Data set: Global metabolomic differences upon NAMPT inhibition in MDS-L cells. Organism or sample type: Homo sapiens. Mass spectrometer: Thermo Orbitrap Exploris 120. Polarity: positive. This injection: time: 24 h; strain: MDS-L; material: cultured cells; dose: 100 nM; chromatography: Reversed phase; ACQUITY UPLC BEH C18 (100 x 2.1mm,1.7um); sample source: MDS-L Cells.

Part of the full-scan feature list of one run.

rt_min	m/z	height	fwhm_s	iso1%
3.53	640.213	7.5e4	13	-
3.53	74.060	2.9e4	4	-
3.53	519.139	6.8e4	7	45
3.53	568.191	4.3e4	7	34
3.53	96.056	2.9e4	4	-
3.54	566.194	3.5e5	8	-
3.54	613.182	1.1e5	13	36
3.54	615.140	3.0e4	11	62
3.54	86.080	2.8e4	3	-
3.55	639.216	1.2e5	14	-
3.55	310.311	3.2e4	3	-
3.55	87.092	3.7e5	1	-
3.55	128.118	3.1e5	3	-
3.55	123.079	3.1e5	3	-
3.55	140.082	1.9e5	3	-
3.55	126.103	1.7e5	1	-
3.55	111.092	1.3e5	1	-
3.55	107.061	1.1e5	1	-
3.55	95.061	1.0e5	1	-
3.55	179.093	7.0e4	2	-
3.55	176.106	5.4e4	1	-
3.55	135.079	3.7e4	4	-
3.55	121.064	2.8e4	6	-
3.57	145.170	1.6e5	29	-
3.58	111.092	1.2e5	1	-
3.58	97.076	9.9e4	1	-
3.58	83.061	4.2e5	1	-
3.58	128.118	2.4e5	1	-
3.60	111.020	1.1e5	7	-
3.61	781.188	9.1e4	4	66
3.61	804.264	2.8e4	4	-
3.63	123.079	3.2e5	2	-
3.63	111.092	1.9e5	2	-
3.63	126.103	1.8e5	2	-
3.63	97.076	1.6e5	2	-
3.63	112.087	1.5e5	2	-
3.63	95.061	1.1e5	2	-
3.63	96.068	1.1e5	2	-
3.63	101.035	6.4e4	2	-
3.63	161.082	5.5e4	6	-
3.63	121.064	5.2e4	2	-
3.63	125.090	4.9e4	4	-
3.63	167.093	4.8e4	3	-
3.63	160.074	4.4e4	2	-
3.63	148.087	4.1e4	4	-
3.63	109.076	4.1e4	2	-
3.63	135.079	3.8e4	4	-
3.63	138.066	3.0e4	2	-
3.63	150.103	2.7e4	3	-
3.63	82.053	5.3e4	2	-
3.64	80.037	2.2e5	18	-
3.65	103.956	9.1e4	8	-
3.65	110.522	2.8e4	4	-
3.67	107.061	1.5e5	1	-
3.67	97.076	1.2e5	2	-
3.67	95.061	8.5e4	2	-
3.69	680.481	3.7e4	6	-
3.70	103.956	9.9e4	2	-
3.70	685.436	2.0e5	9	44
3.70	663.454	3.5e4	6	58
3.72	684.204	4.3e4	9	-
3.73	103.956	1.1e5	2	-
3.73	135.079	4.1e4	2	-
3.74	123.079	2.9e5	2	6
3.74	111.092	2.7e5	1	-
3.74	140.082	2.7e5	1	-
3.74	97.076	2.3e5	2	-
3.74	113.107	1.9e5	2	-
3.74	107.061	1.8e5	1	-
3.74	163.098	1.5e5	3	13
3.74	95.061	1.4e5	2	-
3.74	96.068	1.3e5	2	-
3.74	122.071	1.1e5	3	-
3.74	138.103	9.1e4	1	-
3.74	125.071	8.8e4	1	-
3.74	101.035	8.3e4	3	-
3.74	108.068	8.2e4	2	-
3.74	125.107	8.0e4	2	-
3.74	70.065	7.6e4	2	-
3.74	136.087	6.9e4	3	-
3.74	148.087	5.5e4	2	-
3.74	109.076	5.3e4	1	-
3.74	121.064	5.2e4	1	-
3.74	152.118	4.9e4	1	-
3.74	82.053	4.8e4	2	-
3.74	176.106	4.3e4	2	-
3.74	437.346	4.2e4	3	-
3.74	174.090	3.9e4	3	-
3.74	149.023	3.9e4	4	-
3.74	96.056	3.6e4	1	-
3.74	202.109	3.1e4	3	-
3.74	391.284	4.6e5	4	26
3.74	126.103	3.0e5	2	-
3.74	112.087	2.2e5	2	-
3.74	110.071	2.0e5	2	-
3.74	153.113	1.4e5	2	-
3.74	98.071	1.3e5	2	-
3.74	155.129	9.2e4	2	-
3.74	72.081	7.4e4	5	-
3.74	140.118	7.3e4	2	-
3.74	167.129	6.9e4	3	-
3.74	114.103	6.5e4	2	-
3.74	101.108	6.2e4	2	-
3.74	151.098	6.0e4	1	-
3.74	149.082	5.7e4	3	-
3.74	169.145	5.6e4	2	-
3.74	142.134	5.0e4	2	-
3.74	154.134	4.4e4	2	-
3.74	74.060	4.3e4	4	-
3.74	131.082	4.3e4	3	-
3.74	130.134	3.8e4	2	-
3.74	115.087	3.3e4	2	-
3.74	114.128	3.0e4	15	-
3.74	194.140	2.9e4	3	-
3.74	166.134	2.8e4	1	-
3.74	127.123	2.8e4	2	-
3.74	454.293	7.5e4	3	25
3.75	436.342	1.8e5	3	-
3.75	803.544	1.8e5	3	52
3.75	429.240	7.6e4	4	34
3.75	175.954	3.8e4	1	-
3.76	393.298	1.8e5	3	25
3.76	326.877	1.7e5	4	-
3.76	243.942	1.7e5	2	-
3.76	261.131	1.2e5	4	-
3.76	447.904	8.5e4	2	-
3.76	379.917	8.1e4	1	-
3.76	107.967	6.1e4	2	-
3.76	311.929	5.1e4	2	-
3.76	515.892	5.0e4	2	-
3.76	583.879	3.6e4	2	-
3.76	481.254	3.3e4	3	-
3.76	99.055	4.7e5	1	-
3.76	101.071	2.4e5	2	-
3.76	320.864	2.1e5	2	-
3.76	162.907	2.0e5	2	-
3.76	184.889	1.7e5	2	-
3.76	462.852	1.2e5	3	-
3.76	530.839	1.1e5	3	19
3.76	79.029	9.5e4	7	-
3.76	598.827	6.6e4	3	-
3.76	298.882	4.6e4	2	-
3.76	734.802	4.3e4	1	-
3.76	784.575	3.7e4	2	-
3.76	135.003	3.6e4	5	-
3.76	712.235	3.4e4	6	-
3.76	651.867	3.1e4	2	-
3.76	230.894	3.0e4	2	-
3.77	252.876	2.3e5	2	-
3.77	388.851	2.0e5	2	-
3.77	456.839	1.7e5	2	-
3.77	174.128	1.4e5	22	-
3.77	217.105	1.4e5	8	-
3.77	524.826	1.4e5	2	14
3.77	592.814	1.2e5	2	-
3.77	728.789	8.5e4	1	-
3.77	660.801	7.5e4	2	-
3.77	365.194	6.5e4	3	-
3.77	229.141	5.4e4	4	-
3.77	796.777	5.2e4	2	-
3.77	666.814	5.1e4	3	-
3.77	383.204	3.9e4	5	-
3.77	802.789	3.8e4	2	-
3.77	187.126	3.0e4	3	-
3.77	472.902	4.1e5	2	7
3.77	448.291	3.6e5	8	-
3.77	420.885	3.1e5	2	6
3.77	352.898	2.2e5	2	-
3.77	624.848	1.6e5	1	-
3.77	218.920	1.6e5	4	-
3.77	194.117	1.1e5	1	-
3.77	850.555	9.2e4	3	-
3.77	105.043	8.6e4	2	-
3.77	354.895	8.5e4	3	-
3.77	86.097	7.1e4	5	-
3.77	284.910	7.1e4	2	-
3.77	490.869	7.1e4	2	-
3.77	305.157	5.7e4	3	-
3.77	822.524	3.6e4	1	-
3.77	788.520	3.5e4	3	-
3.77	349.183	3.4e4	3	-
3.77	864.764	3.3e4	2	-
3.77	946.678	2.8e4	2	-
3.77	885.795	2.8e4	1	-
3.78	488.873	3.0e5	1	-
3.78	804.845	2.4e5	1	-
3.78	556.860	2.2e5	1	-
3.78	69.045	1.8e5	4	-
3.78	940.820	1.6e5	1	-
3.78	808.583	1.6e5	2	-
3.78	974.814	1.5e5	1	-
3.78	136.062	1.5e5	3	-
3.78	736.858	1.4e5	1	-
3.78	692.835	1.4e5	1	-
3.78	481.873	1.2e5	2	-
3.78	88.076	1.2e5	5	-
3.78	780.553	1.2e5	1	44
3.78	760.823	1.1e5	1	-
3.78	880.827	9.8e4	1	-
3.78	825.839	9.4e4	1	-
3.78	828.810	9.4e4	1	-
3.78	893.827	8.7e4	1	-
3.78	833.824	8.1e4	1	-
3.78	859.833	8.0e4	1	-
3.78	961.814	7.5e4	1	-
3.78	80.948	7.5e4	2	-
3.78	378.900	7.3e4	2	-
3.78	558.857	7.2e4	1	-
3.78	839.340	7.2e4	1	-
3.78	948.814	6.9e4	1	-
3.78	791.845	6.3e4	1	-
3.78	927.821	6.2e4	1	-
3.78	704.868	5.8e4	1	-
3.78	896.797	5.8e4	1	-
3.78	873.335	5.7e4	1	63
3.78	867.819	5.6e4	1	-
3.78	750.544	5.0e4	2	-
3.78	626.845	4.7e4	1	-
3.78	740.522	4.6e4	2	-
3.78	694.832	4.5e4	2	-
3.78	762.820	4.3e4	1	-
3.78	812.838	4.0e4	1	-
3.78	723.858	3.8e4	2	-
3.78	752.521	3.5e4	2	-
3.78	367.336	2.7e4	2	-
3.78	330.204	4.3e5	1	-
3.78	782.568	3.9e5	2	46
3.78	289.177	3.6e5	1	-
3.78	118.123	3.5e5	1	-
3.78	103.956	3.1e5	3	-
3.78	88.112	3.0e5	2	-
3.78	172.094	2.5e5	1	-
3.78	248.164	2.4e5	2	-
3.78	143.154	2.3e5	1	-
3.78	413.885	2.0e5	2	-
3.78	242.925	2.0e5	2	-
3.78	105.954	1.7e5	2	-
3.78	317.903	1.5e5	1	-
3.78	754.536	1.5e5	2	43
3.78	549.860	1.3e5	2	-
3.78	277.910	1.2e5	2	-
3.78	249.915	1.2e5	1	-
3.78	446.888	9.3e4	1	-
3.78	768.553	8.5e4	2	-
3.78	258.146	6.1e4	1	-
3.79	165.113	4.4e5	2	-
3.79	167.154	4.4e5	1	-
3.79	353.220	4.3e5	1	-
3.79	123.964	4.0e5	2	-
3.79	304.894	3.7e5	1	-
3.79	186.196	2.9e5	1	-
3.79	73.089	2.6e5	1	-
3.79	128.144	2.5e5	1	-
3.79	158.165	2.0e5	1	-
3.79	354.932	4.4e5	3	-
3.79	315.929	2.4e5	1	-
3.79	114.526	4.3e5	3	-
3.79	333.914	4.3e5	2	-
3.79	83.536	3.9e5	2	-
3.79	336.908	3.7e5	1	-
3.79	128.019	3.6e5	1	-
3.79	119.957	3.4e5	2	-
3.79	93.503	3.3e5	1	-
3.79	114.518	3.2e5	2	-
3.79	409.826	3.2e5	1	-
3.79	118.028	3.1e5	1	-
3.79	309.895	3.1e5	1	-
3.79	120.030	3.0e5	1	-
3.79	147.952	2.9e5	2	-
3.79	210.013	2.8e5	2	-
3.79	92.004	2.6e5	1	-
3.79	131.034	2.5e5	2	-
3.79	162.967	2.5e5	1	-
3.79	357.877	2.4e5	2	-
3.79	213.010	2.3e5	1	-
3.79	153.033	2.1e5	1	-
3.79	178.981	1.9e5	2	-
3.79	230.248	1.7e5	1	-
3.80	70.991	4.7e5	2	-
3.80	290.887	4.2e5	1	-
3.80	145.981	4.1e5	2	-
3.80	331.914	3.8e5	2	-
3.80	134.530	3.6e5	3	-
3.80	101.009	3.2e5	1	-
3.80	169.984	3.0e5	2	-
3.80	304.917	3.0e5	1	-
3.80	286.892	2.9e5	2	-
3.80	273.917	2.9e5	1	-
3.80	100.957	2.6e5	1	-
3.80	152.047	2.6e5	2	-
3.80	327.919	2.4e5	1	-
3.80	495.729	2.3e5	2	-
3.80	176.492	2.1e5	1	-
3.80	202.001	1.8e5	1	-
3.80	314.944	1.7e5	1	-
3.80	271.106	1.5e5	1	-
3.80	177.981	1.4e5	2	-
3.80	305.899	4.6e5	4	-
3.80	154.486	4.1e5	1	-
3.80	312.943	4.0e5	1	-
3.80	133.032	4.0e5	2	-
3.80	224.012	3.9e5	5	-
3.80	119.514	3.8e5	5	-
3.80	196.994	3.6e5	5	-
3.80	142.959	3.5e5	2	-
3.80	131.023	3.5e5	1	-
3.80	758.570	3.5e5	5	67
3.80	157.974	3.3e5	1	-
3.80	285.894	2.8e5	3	-
3.80	174.999	2.7e5	1	-
3.80	406.748	2.7e5	4	-
3.80	135.970	2.7e5	2	-
3.80	102.533	2.7e5	3	-
3.80	163.491	2.6e5	2	-
3.80	394.242	2.3e5	2	-
3.80	313.929	2.3e5	4	-
3.80	129.979	2.1e5	2	-
3.80	810.601	2.1e5	1	-
3.80	174.957	2.0e5	2	-
3.80	126.536	2.0e5	2	-
3.80	169.006	1.9e5	3	-
3.80	271.895	1.9e5	2	-
3.80	353.299	1.8e5	2	-
3.80	355.932	1.8e5	2	-
3.80	138.980	1.7e5	1	-
3.80	724.529	1.7e5	2	-
3.80	237.020	1.4e5	1	-
3.80	504.346	1.4e5	2	-
3.80	482.222	1.3e5	1	-
3.81	79.018	4.5e5	1	-
3.81	119.029	4.4e5	2	-
3.81	200.001	4.2e5	4	-
3.81	96.515	3.8e5	5	-
3.81	82.022	3.7e5	2	-
3.81	399.771	3.5e5	2	-
3.81	131.035	3.3e5	6	-
3.81	106.520	3.2e5	2	-
3.81	123.049	3.0e5	2	-
3.81	175.492	3.0e5	4	-
3.81	107.518	2.5e5	2	-
3.81	155.987	2.5e5	5	-
3.81	122.964	2.2e5	4	-
3.81	124.964	2.1e5	2	-
3.81	193.999	1.9e5	1	-
3.81	326.920	1.8e5	1	-
3.81	74.531	1.8e5	2	-
3.81	134.041	1.6e5	2	-
3.81	104.542	1.4e5	1	-
3.81	704.523	1.1e5	2	-
3.81	150.996	4.2e5	8	-
3.81	875.918	3.8e5	5	-
3.81	114.022	2.9e5	5	-
3.81	203.022	2.7e5	3	-
3.81	115.016	2.6e5	2	-
3.81	121.525	1.9e5	2	-
3.81	187.995	1.9e5	2	-
3.81	213.946	1.8e5	2	-
3.82	224.989	4.0e5	7	-
3.82	343.286	3.8e5	3	-
3.82	399.764	2.7e5	5	-
3.82	193.504	2.4e5	2	-
3.82	400.772	1.6e5	2	-
3.82	131.022	4.8e5	3	-
3.82	117.024	4.7e5	1	-
3.82	393.740	3.7e5	3	-
3.82	119.515	2.8e5	6	-
3.82	733.558	2.3e5	3	-
3.82	172.991	1.6e5	2	-
3.83	161.494	2.8e5	4	-
3.83	166.004	2.1e5	5	-
3.83	115.527	2.0e5	2	-
3.83	140.981	1.8e5	2	-
3.83	703.576	4.1e5	3	-
3.83	125.964	3.4e5	15	-
3.83	236.957	2.3e5	4	-
3.83	131.023	3.3e5	4	-
3.83	117.026	2.8e5	3	-
3.83	124.978	1.4e5	4	-
3.83	155.975	1.4e5	3	-
3.84	129.536	2.4e5	4	-
3.84	117.028	2.1e5	4	-
3.84	96.011	3.4e5	5	-
3.85	876.118	4.1e5	5	-
3.85	127.972	3.1e5	6	-
3.86	132.004	2.5e5	11	-
3.86	876.319	2.4e5	2	-
3.86	221.994	1.8e5	7	-
3.86	118.017	1.6e5	5	-
3.86	150.014	3.4e5	17	-
3.86	98.984	2.3e5	11	-
3.87	84.081	1.8e5	8	-
3.87	123.964	1.8e5	3	-
3.87	83.536	2.3e5	5	-
3.87	145.986	2.3e5	4	-
3.88	83.061	2.9e5	13	-
3.88	174.957	1.5e5	8	-
3.88	213.983	1.4e5	1	-
3.88	82.022	1.1e5	8	-
3.88	119.029	3.1e5	6	-
3.89	158.096	1.1e5	3	-
